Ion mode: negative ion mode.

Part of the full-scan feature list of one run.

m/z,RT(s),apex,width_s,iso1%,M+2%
113.021,120,8.1e0,6,-,-
134.866,121,1.3e1,4,-,-
134.988,121,1.0e1,2,-,-
113.028,122,9.1e0,10,-,-
162.984,122,7.9e0,3,-,-
1007.278,123,1.3e1,5,-,-
130.981,123,3.0e0,3,-,-
568.085,123,3.3e1,4,-,-
186.026,123,1.7e1,3,-,-
146.937,123,1.0e1,9,-,-
130.086,124,3.4e1,3,-,-
183.013,124,1.8e1,4,-,-
1466.943,124,1.6e1,4,-,-
1493.438,124,3.0e0,5,-,-
1079.324,125,1.6e1,5,-,-
102.947,125,1.5e1,13,-,-
112.982,125,4.1e0,3,-,-
534.235,126,2.0e1,2,-,-
160.893,126,6.1e0,3,-,-
1043.294,126,2.0e0,4,-,-
360.027,126,1.5e1,3,-,-
1233.382,126,6.7e0,5,-,-
217.858,126,6.4e0,6,-,-
138.014,126,5.1e0,3,-,-
1799.578,126,3.0e0,3,-,-
146.942,127,1.1e1,5,-,-
1232.404,127,8.1e0,4,-,-
101.940,127,4.1e0,3,-,-
401.824,127,3.0e0,4,-,-
1413.364,127,2.0e0,3,-,-
392.017,128,2.3e1,3,-,-
341.098,128,1.2e1,5,-,-
161.889,128,5.1e0,3,-,-
611.135,130,1.9e1,4,-,-
613.144,130,4.1e0,5,-,-
101.935,130,3.0e0,3,-,-
128.930,131,4.4e0,5,-,-
436.042,131,2.7e1,3,-,-
696.160,131,1.0e1,4,-,-
160.896,131,9.1e0,5,-,-
145.938,131,6.5e0,5,-,-
178.843,131,5.2e0,3,-,-
103.919,133,8.1e0,3,-,-
145.056,133,3.0e0,5,-,-
217.862,133,3.0e0,3,-,-
115.023,136,1.5e1,5,-,-
322.964,136,1.5e1,3,-,-
1588.179,136,3.6e1,4,83,-
404.022,136,3.4e1,4,-,-
615.064,136,2.7e1,3,-,-
1040.190,136,2.0e1,3,-,-
119.033,136,1.7e1,6,-,-
1529.172,136,1.5e1,3,-,-
178.981,137,2.2e1,3,-,-
1267.098,137,1.5e1,4,-,-
1159.127,137,1.3e1,5,-,-
1240.065,138,1.5e1,3,-,-
1182.043,138,3.1e1,3,93,-
620.879,138,2.7e1,4,-,-
787.031,138,2.3e1,3,-,-
183.011,138,1.1e1,7,-,-
555.993,139,3.2e1,4,-,-
424.962,140,2.3e1,3,-,-
184.867,140,1.2e1,4,-,-
835.965,140,7.2e0,4,-,-
152.895,141,2.9e1,5,-,-
209.890,141,1.5e1,3,-,-
348.092,142,9.1e0,4,-,-
562.985,144,3.2e1,2,-,-
358.031,145,3.0e1,3,-,-
180.070,145,1.5e1,3,-,-
163.040,145,3.1e1,3,-,-
142.947,146,9.1e0,4,-,-
119.038,146,1.0e1,3,-,-
535.094,146,9.1e0,5,-,-
429.980,147,3.2e1,3,-,-
383.055,147,1.1e1,3,-,-
371.776,147,6.1e0,4,-,-
115.922,147,4.1e0,7,-,-
470.961,147,3.6e1,3,-,-
491.974,147,3.4e1,4,-,-
358.026,147,3.2e1,11,-,-
492.972,147,2.3e1,4,-,-
456.004,147,9.3e0,2,-,-
462.962,151,1.3e1,4,-,-
531.935,152,7.1e0,3,-,-
134.987,153,7.5e0,6,-,-
438.045,154,1.3e1,4,-,-
590.026,154,7.1e0,4,-,-
103.921,154,1.0e1,6,-,-
493.024,155,1.9e1,5,-,-
176.031,155,1.8e1,3,-,-
162.977,155,1.1e1,6,-,-
440.002,155,5.1e0,3,-,-
424.019,156,2.4e1,3,-,-
504.945,156,1.4e1,3,-,-
134.866,156,4.1e0,3,-,-
190.923,157,8.1e0,5,-,-
116.928,159,1.7e1,4,-,-
206.977,159,1.4e1,4,-,-
470.960,159,1.3e1,5,-,-
161.043,159,3.0e0,4,-,-
709.193,160,2.5e1,3,-,-
173.871,160,9.1e0,5,-,-
114.950,160,3.0e0,6,-,-
565.030,160,7.1e0,5,-,-
117.927,160,6.1e0,3,-,-
508.104,161,7.1e0,3,-,-
322.096,161,3.6e1,2,-,-
833.288,162,9.3e0,4,-,-
112.983,162,7.1e0,7,-,-
160.888,162,6.1e0,4,-,-
175.060,163,3.0e0,7,-,-
146.079,163,1.2e1,3,-,-
145.935,165,5.7e0,5,-,-
160.892,165,4.1e0,2,-,-
582.893,165,2.0e0,5,-,-
134.987,166,9.1e0,5,-,-
197.912,166,2.0e0,3,-,-
102.947,167,2.1e1,6,-,-
162.984,167,1.0e1,8,-,-
280.957,167,7.1e0,5,-,-
195.969,167,5.1e0,4,-,-
151.037,167,3.0e0,6,-,-
152.896,167,7.2e0,5,-,-
190.932,167,5.1e0,2,-,-
156.889,168,7.1e0,8,-,-
146.944,169,1.2e1,5,-,-
183.011,169,1.7e1,5,-,-
134.866,170,9.1e0,5,-,-
503.947,170,8.2e0,3,-,-
206.978,171,1.4e1,8,-,-
409.957,171,1.0e1,4,-,-
116.931,172,1.5e1,4,-,-
578.991,172,2.9e1,3,-,-
626.974,172,1.1e1,4,-,-
152.899,173,1.0e1,3,-,-
566.052,173,5.1e0,5,-,-
138.065,174,5.1e0,7,-,-
118.994,174,8.1e0,5,-,-
138.023,175,4.1e0,3,-,-
134.866,176,5.7e0,3,-,-
190.928,176,6.1e0,9,-,-
128.927,176,6.1e0,8,-,-
145.933,177,7.1e0,9,-,-
513.155,178,1.2e1,4,-,-
152.896,178,2.2e1,4,-,-
482.991,178,8.1e0,4,-,-
388.794,178,5.1e0,5,-,-
485.982,179,2.4e1,4,-,-
117.934,179,6.1e0,9,-,-
657.156,179,3.0e0,5,-,-
428.033,180,7.1e0,4,-,-
162.980,181,1.0e1,5,-,-
371.087,181,7.7e0,4,-,-
103.919,182,1.0e1,6,-,-
136.861,182,3.0e0,4,-,-
206.971,183,1.8e1,5,-,-
262.847,183,5.1e0,3,-,-
102.947,183,2.4e1,3,-,-
846.273,183,2.0e0,3,-,-
146.939,184,1.5e1,5,-,-
150.913,184,4.1e0,6,-,-
480.993,184,2.0e0,4,-,-
134.987,185,1.1e1,4,-,-
210.953,185,4.1e0,3,-,-
144.896,185,4.1e0,3,-,-
611.140,186,8.1e0,2,-,-
112.978,186,3.0e0,4,-,-
373.053,186,1.5e1,6,-,-
190.867,186,2.0e0,4,-,-
206.976,187,1.7e1,3,-,-
134.871,187,3.0e0,4,-,-
162.984,187,1.0e1,3,-,-
361.108,188,1.2e1,5,-,-
475.956,188,7.1e0,3,-,-
475.002,189,1.5e1,2,-,-
162.978,189,8.0e0,5,-,-
394.058,189,9.0e0,3,-,-
379.054,190,2.1e1,4,-,-
113.023,190,7.1e0,5,-,-
464.048,190,5.1e0,4,-,-
358.022,190,9.1e0,8,-,-
445.037,190,7.1e0,3,-,-
638.884,190,3.0e0,4,-,-
118.993,191,7.1e0,5,-,-
161.046,191,6.3e0,3,-,-
101.941,192,5.1e0,13,-,-
153.020,193,1.5e1,3,-,-
138.022,193,2.0e0,5,-,-
429.980,193,2.6e1,4,-,-
190.925,194,1.0e1,11,-,-
174.879,194,9.1e0,4,-,-
173.873,194,7.1e0,9,-,-
141.867,194,2.0e0,3,-,-
116.929,194,2.3e1,28,-,-
262.865,194,5.1e0,6,-,-
193.048,195,1.4e1,5,-,-
115.920,195,8.1e0,3,-,-
102.948,196,1.6e1,8,-,-
